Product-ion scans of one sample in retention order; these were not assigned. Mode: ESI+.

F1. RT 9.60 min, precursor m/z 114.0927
90.716	120
114.094	999

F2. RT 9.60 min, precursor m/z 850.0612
175.126	101
190.100	101
190.902	113
203.130	266
209.086	141
210.958	145
225.032	113
286.015	115
315.105	115
319.936	141
342.937	101
355.075	254
356.034	119
359.035	284
360.035	121
371.074	99
445.133	183
448.948	105
550.485	105
589.353	117
808.004	999
808.987	111

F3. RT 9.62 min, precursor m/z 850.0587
245.932	147
248.918	155
283.024	147
299.062	173
319.933	245
320.906	139
320.942	142
355.082	157
355.204	155
359.051	173
359.940	216
371.106	327
372.076	147
389.001	214
429.101	142
474.254	152
569.417	162
675.935	155
677.956	152
808.006	999
809.012	162
850.048	605

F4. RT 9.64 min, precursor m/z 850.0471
87.025	131
115.075	140
167.058	167
224.058	108
246.930	128
288.002	115
295.225	135
319.941	140
355.063	110
356.070	101
391.920	101
415.014	115
429.075	101
430.272	108
506.095	121
543.923	142
642.096	108
681.282	108
808.004	999
808.687	117
808.999	186
850.052	316

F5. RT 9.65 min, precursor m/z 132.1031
86.097	196
132.101	999

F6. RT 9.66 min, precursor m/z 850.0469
173.077	122
224.063	113
229.010	124
268.939	131
284.993	115
331.085	133
341.303	129
356.057	153
357.064	104
359.030	102
371.099	133
373.081	191
429.094	115
447.139	111
675.919	120
734.011	133
807.911	146
807.992	999
808.984	198
846.621	107
847.584	178
850.051	229

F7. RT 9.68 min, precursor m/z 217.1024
96.549	131
183.106	999
188.073	678

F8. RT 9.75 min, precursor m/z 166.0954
120.070	97
120.081	150
122.951	32
125.074	113
166.093	999

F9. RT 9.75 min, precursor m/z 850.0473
113.094	312
118.968	330
248.904	229
266.989	202
337.743	242
342.958	198
359.025	255
359.069	251
371.036	198
429.091	321
431.965	211
446.107	211
543.957	387
563.933	216
656.004	224
675.947	251
675.981	290
697.582	198
807.894	383
808.005	999
809.008	546
847.458	233

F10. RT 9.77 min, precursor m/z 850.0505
167.046	113
223.205	105
236.957	116
283.050	107
285.009	96
298.038	109
300.055	118
324.992	148
355.070	222
359.063	129
360.921	107
451.955	122
461.176	87
509.906	102
563.930	109
564.946	116
585.138	109
675.948	168
690.572	89
808.005	999
808.998	118
847.533	100

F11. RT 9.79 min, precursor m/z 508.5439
82.986	90
85.104	85
225.230	65
238.260	51
254.245	231
255.259	58
256.253	109
271.280	58
282.277	227
292.171	45
299.311	54
307.028	43
326.163	90
343.119	44
354.341	94
379.170	40
383.366	49
466.562	39
493.453	79
505.342	48
506.472	45
508.543	999

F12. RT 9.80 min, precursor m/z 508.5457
82.978	62
127.154	69
185.098	47
190.914	83
194.041	57
213.121	39
217.106	40
233.110	39
254.244	52
255.246	49
282.287	67
309.315	33
312.332	32
367.098	55
369.128	40
381.421	34
449.325	53
463.083	39
480.508	40
504.009	38
505.932	53
508.547	999

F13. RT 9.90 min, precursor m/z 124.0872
123.093	135
123.962	15
124.005	8
124.023	25
124.087	999

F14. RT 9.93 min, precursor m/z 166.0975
124.088	332
125.075	65
148.088	108
166.101	999

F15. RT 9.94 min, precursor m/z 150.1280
91.050	51
150.129	999

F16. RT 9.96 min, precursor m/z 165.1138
84.964	999
124.091	355
125.987	362
129.974	478
142.964	377
143.975	500
144.001	681
153.948	290
158.982	558
160.879	152
161.989	369
162.012	471

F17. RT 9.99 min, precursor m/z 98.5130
85.966	416
90.937	601
92.945	250
96.011	999

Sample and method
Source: Staphylococcus epidermidis
Instrument: maXis
Extract: methanol
Setting: healthy human skin isolate
Medium: Tryptic Soy Broth
Material: bacterial culture supernatant extract
Data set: Staphylococcus healthy skin isolates
